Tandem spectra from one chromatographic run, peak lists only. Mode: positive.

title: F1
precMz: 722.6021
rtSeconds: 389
mass_to_charge: [722.603, 719.728, 105.041, 600.530, 685.437, 259.093, 720.737, 719.634, 350.375, 720.683, 155.028, 719.485, 104.035, 551.322, 601.523, 718.710]
h: [100, 7, 7, 5, 5, 5, 3, 3, 3, 3, 3, 3, 3, 3, 3, 3]

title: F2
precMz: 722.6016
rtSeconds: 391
mass_to_charge: [722.600, 105.043, 720.739, 104.035, 600.532, 719.721, 685.437, 107.059, 720.678, 209.057, 350.367, 601.527, 177.069, 607.391, 719.569]
h: [100, 10, 9, 8, 8, 7, 6, 4, 4, 3, 3, 3, 3, 3, 3]

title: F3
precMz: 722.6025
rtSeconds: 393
mass_to_charge: [722.601, 105.042, 719.726, 600.533, 350.378, 719.672, 237.094, 720.736, 598.640, 720.435, 601.527, 720.679, 104.031, 685.429, 345.304, 719.562]
h: [100, 16, 8, 6, 6, 6, 5, 5, 5, 4, 4, 4, 4, 4, 3, 3]

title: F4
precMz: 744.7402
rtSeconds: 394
mass_to_charge: [744.739, 741.735, 742.732, 655.638, 741.808, 664.065, 210.067, 742.632, 656.654]
h: [100, 23, 19, 12, 7, 3, 3, 3, 3]

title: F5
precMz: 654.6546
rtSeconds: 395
mass_to_charge: [654.657, 652.677, 135.079, 177.130, 652.609, 148.089, 311.287, 375.109, 121.060]
h: [100, 8, 6, 5, 4, 4, 4, 4, 4]

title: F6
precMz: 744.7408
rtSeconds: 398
mass_to_charge: [744.741, 742.731, 741.730, 655.633, 664.036, 656.638, 740.740, 742.585, 411.263, 559.487]
h: [100, 23, 19, 12, 5, 5, 5, 3, 3, 3]

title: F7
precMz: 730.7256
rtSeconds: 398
mass_to_charge: [730.725, 727.719, 728.723, 641.625, 642.624, 251.112, 727.598, 123.093, 179.051, 611.649, 394.208, 646.471]
h: [100, 33, 24, 15, 9, 6, 5, 4, 4, 4, 4, 4]

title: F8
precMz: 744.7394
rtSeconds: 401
mass_to_charge: [744.738, 741.727, 742.731, 655.635, 656.642, 741.600, 184.871, 325.129]
h: [100, 29, 19, 9, 9, 4, 3, 3]

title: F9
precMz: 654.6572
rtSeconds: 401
mass_to_charge: [654.656, 652.681, 105.041, 651.567, 134.071, 237.089, 269.238, 271.105, 388.400, 190.888, 191.142]
h: [100, 8, 5, 4, 4, 3, 3, 3, 3, 3, 3]

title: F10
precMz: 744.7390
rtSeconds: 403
mass_to_charge: [744.738, 742.730, 741.732, 655.646, 656.643, 299.050, 742.590, 359.021, 111.088, 740.738, 284.805, 281.042, 442.279]
h: [100, 25, 21, 7, 6, 6, 4, 4, 4, 3, 3, 3, 3]

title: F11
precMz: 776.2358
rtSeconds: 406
mass_to_charge: [355.062, 299.051, 359.024, 223.049, 356.062, 429.083, 371.093, 772.771, 773.774, 357.058, 284.996, 360.021, 430.087, 445.116, 372.093, 225.030, 167.035, 300.051]
h: [100, 63, 45, 40, 39, 34, 29, 28, 27, 24, 24, 17, 17, 17, 15, 13, 13, 12]

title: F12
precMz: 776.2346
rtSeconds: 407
mass_to_charge: [355.062, 299.051, 359.019, 356.062, 371.095, 284.997, 223.047, 429.083, 357.063, 281.039, 772.770, 773.760, 300.052, 341.012, 225.029, 373.091, 360.025, 224.049]
h: [100, 58, 45, 35, 32, 29, 28, 24, 20, 17, 14, 14, 13, 11, 11, 10, 10, 10]

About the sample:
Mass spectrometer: impact HD
This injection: run type: pooled QC
Project: Moorena bouillonii extracts
